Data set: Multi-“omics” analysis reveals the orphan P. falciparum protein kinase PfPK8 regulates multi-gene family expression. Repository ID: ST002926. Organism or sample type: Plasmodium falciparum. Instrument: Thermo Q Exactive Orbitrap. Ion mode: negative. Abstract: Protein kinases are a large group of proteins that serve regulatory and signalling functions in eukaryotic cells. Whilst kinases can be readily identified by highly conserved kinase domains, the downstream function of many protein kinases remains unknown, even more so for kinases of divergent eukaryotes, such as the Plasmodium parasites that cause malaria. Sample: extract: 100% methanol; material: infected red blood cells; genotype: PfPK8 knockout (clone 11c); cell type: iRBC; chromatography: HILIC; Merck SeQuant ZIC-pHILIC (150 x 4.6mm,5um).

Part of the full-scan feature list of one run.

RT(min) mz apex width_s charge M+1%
9.77 237.187 1.0e5 12 - -
9.77 143.071 9.9e4 31 - -
9.79 125.900 3.5e5 48 - -
9.79 214.833 1.0e5 7 - -
9.79 152.018 8.5e4 26 - -
9.79 132.868 8.1e4 19 - -
9.80 482.164 7.5e4 9 - -
9.82 233.155 1.7e5 35 - -
9.82 201.113 1.0e5 8 - -
9.82 173.045 8.6e4 9 - -
9.83 101.061 1.6e5 30 - -
9.83 226.164 9.0e4 15 - -
9.85 481.161 3.6e5 11 - -
9.85 475.118 1.5e5 8 - -
9.85 239.061 1.1e5 7 - -
9.85 294.179 8.5e4 17 - -
9.86 128.025 9.3e4 8 - -
9.86 260.077 8.7e4 10 - -
9.86 134.865 8.7e4 18 - -
9.86 1211.467 7.6e4 23 - -
9.86 211.145 4.7e4 12 - -
9.88 1189.990 1.1e5 5 - -
9.88 185.082 7.7e4 12 - -
9.88 357.090 6.1e4 18 - -
9.90 317.126 2.1e5 24 - -
9.90 607.350 9.6e4 4 - -
9.90 116.960 7.7e4 15 - -
9.90 248.097 7.3e4 15 - -
9.90 366.133 6.8e4 23 - -
9.91 128.044 1.1e5 19 - -
9.93 185.105 1.9e5 31 - -
9.97 112.994 1.3e5 12 - -
9.97 398.204 7.7e4 15 - -
9.99 692.431 6.7e4 22 - -
10.01 237.038 1.2e5 7 - -
10.01 214.832 9.5e4 6 - -
10.01 308.125 9.2e4 11 - -
10.01 741.504 6.0e4 17 - -
10.02 364.819 1.4e5 8 - -
10.02 112.976 1.3e5 7 - -
10.02 269.249 6.1e4 12 - -
10.04 498.175 2.2e5 94 - -
10.05 788.545 7.9e4 26 - -
10.07 325.184 9.7e4 8 - -
10.07 103.999 7.7e4 7 - -
10.10 135.043 5.3e4 8 - -
10.11 623.333 1.9e5 26 - -
10.11 157.051 7.2e4 11 - -
10.13 735.270 3.2e5 90 - -
10.13 737.270 8.3e4 8 - -
10.13 570.245 7.8e4 9 - -
10.13 260.076 7.5e4 18 - -
10.15 157.013 8.0e4 8 - -
10.15 497.228 6.8e4 15 - -
10.16 609.317 1.8e5 46 - -
10.16 973.367 9.3e4 10 - -
10.18 144.030 3.8e5 27 - -
10.18 395.112 1.0e5 7 - -
10.18 608.335 6.6e4 5 - -
10.19 214.145 7.3e4 20 - -
10.21 237.045 3.5e5 11 - -
10.21 112.994 1.3e5 9 - -
10.22 547.733 1.8e5 14 2 50
10.22 126.020 1.5e5 17 - -
10.22 419.171 7.5e4 17 - -
10.22 193.071 7.2e4 6 - -
10.22 181.071 6.8e4 11 - -
10.22 237.191 5.6e4 11 - -
10.24 169.098 1.3e5 28 - -
10.24 93.973 1.1e5 6 - -
10.25 487.306 1.9e5 43 - -
10.25 257.239 8.2e4 6 - -
10.27 382.129 9.6e4 6 - -
10.27 134.865 8.7e4 11 - -
10.27 91.022 8.3e4 19 - -
10.27 463.259 4.6e4 23 - -
10.29 691.431 2.8e5 122 - -
10.29 91.040 1.3e5 9 - -
10.29 736.273 1.3e5 14 - -
10.29 489.304 7.4e4 19 - -
10.29 453.334 7.0e4 11 - -
10.32 479.188 9.7e4 20 - -
10.36 1192.490 1.3e5 4 - -
10.36 1190.982 1.2e5 8 - -
10.36 101.024 4.9e4 9 - -
10.39 238.068 2.9e5 4 - -
10.39 112.977 1.6e5 21 - -
10.41 952.390 3.4e5 47 - -
10.41 384.144 1.4e5 16 - -
10.41 226.083 7.1e4 9 - -
10.41 173.082 4.9e4 7 - -
10.42 241.091 9.2e4 18 - -
10.44 136.007 2.0e5 10 - -
10.46 173.045 6.7e4 8 - -
10.47 147.049 1.0e5 15 - -
10.47 118.799 6.5e4 20 - -
10.50 441.166 2.6e5 17 - -
10.50 93.973 2.3e5 15 - -
10.50 417.199 2.1e5 15 - -
10.52 475.262 2.8e5 10 - -
10.54 953.388 2.4e5 33 - -
10.54 241.217 1.2e5 116 - -
10.54 106.981 7.6e4 14 - -
10.55 237.145 2.9e5 8 - -
10.58 129.092 1.7e5 21 - -
10.61 655.298 1.0e5 12 - -
10.64 112.994 1.4e5 6 - -
10.64 203.067 1.1e5 24 - -
10.64 495.250 7.1e4 10 - -
10.66 692.431 7.2e4 10 - -
10.66 87.045 6.7e4 35 - -
10.67 473.208 2.0e5 17 1 26
10.67 475.119 9.7e4 5 - -
10.67 335.069 8.4e4 13 - -
10.67 745.561 7.0e4 4 - -
10.69 735.271 3.6e5 11 1 37
10.69 419.171 8.7e4 11 - -
10.69 143.071 7.5e4 107 - -
10.69 119.050 7.4e4 8 - -
10.69 277.071 7.3e4 7 - -
10.69 717.528 5.4e4 5 - -
10.69 483.213 5.3e4 5 - -
10.69 193.123 5.2e4 13 - -
10.69 453.204 5.1e4 5 - -
10.69 924.376 5.0e4 4 - -
10.69 297.243 4.9e4 90 - -
10.71 751.244 7.5e4 6 - -
10.71 570.245 6.6e4 10 - -
10.71 711.307 6.6e4 10 - -
10.71 373.172 6.3e4 12 - -
10.71 611.273 5.4e4 4 - -
10.71 875.686 4.8e4 68 - -
10.72 497.227 3.1e5 11 1 29
10.72 513.146 2.8e5 14 1 26
10.72 623.334 1.7e5 15 1 34
10.72 512.203 6.4e4 10 - -
10.72 607.349 5.0e4 12 - -
10.74 448.179 3.1e5 12 1 26
10.74 471.177 1.9e5 13 1 16
10.74 917.600 1.9e5 14 1 26
10.74 554.251 1.0e5 8 - -
10.74 658.265 8.1e4 7 - -
10.74 319.037 7.6e4 11 - -
10.74 519.154 7.5e4 7 - -
10.74 185.082 5.1e4 44 - -
10.75 275.047 2.0e5 11 - -
10.75 535.128 5.5e4 5 - -
10.75 303.063 5.0e4 8 - -
10.77 299.066 1.1e5 9 - -
10.77 112.979 9.5e4 11 - -
10.77 257.058 4.7e4 9 - -
10.79 330.167 1.3e5 14 1 24
10.79 113.036 1.2e5 17 - -
10.79 112.993 1.2e5 31 - -
10.79 716.527 8.7e4 88 - -
10.79 99.045 5.7e4 111 - -
10.79 343.055 4.6e4 5 - -
10.80 420.164 1.5e5 14 1 23
10.80 505.172 1.1e5 10 1 13
10.80 642.254 9.2e4 11 1 35
10.80 513.209 6.7e4 10 - -
10.80 214.145 5.4e4 95 - -
10.82 213.161 1.5e5 92 - -
10.82 237.111 9.5e4 8 - -
10.82 274.104 8.7e4 12 - -
10.82 281.112 7.6e4 14 - -
10.83 112.975 8.5e4 11 - -
10.85 316.152 4.0e5 15 1 16
10.85 364.163 5.5e4 14 - -
10.85 742.498 4.7e4 32 - -
10.87 241.156 2.1e5 87 - -
10.87 187.098 1.5e5 55 - -
10.87 289.056 7.5e4 11 - -
10.88 404.155 4.0e5 15 1 17
10.88 135.031 3.8e5 13 1 7
10.88 438.236 3.8e5 19 1 25
10.88 130.077 1.8e5 4 - -
10.88 399.250 1.7e5 79 1 27
10.88 112.977 1.4e5 12 - -
10.88 226.165 1.2e5 86 - -
10.88 279.099 1.2e5 20 - -
10.88 369.251 1.1e5 83 - -
10.88 130.096 1.1e5 12 - -
10.88 185.105 6.7e4 37 - -
10.88 229.156 6.4e4 82 - -
10.88 112.997 6.0e4 8 - -
10.88 200.174 5.1e4 88 - -
10.90 190.583 1.9e5 16 - -
10.90 144.067 1.7e5 206 - -
10.90 420.129 1.0e5 14 1 12
10.90 426.137 7.6e4 18 - -
10.90 201.113 4.7e4 88 - -
10.90 593.261 4.6e4 15 1 25
10.91 544.289 4.9e4 15 - -
10.93 130.051 5.4e4 92 - -
10.96 228.099 4.7e4 33 - -
10.98 678.500 3.4e5 84 - -
10.98 219.099 1.5e5 28 - -
10.98 361.136 4.9e4 15 - -
10.98 389.168 4.6e4 19 - -
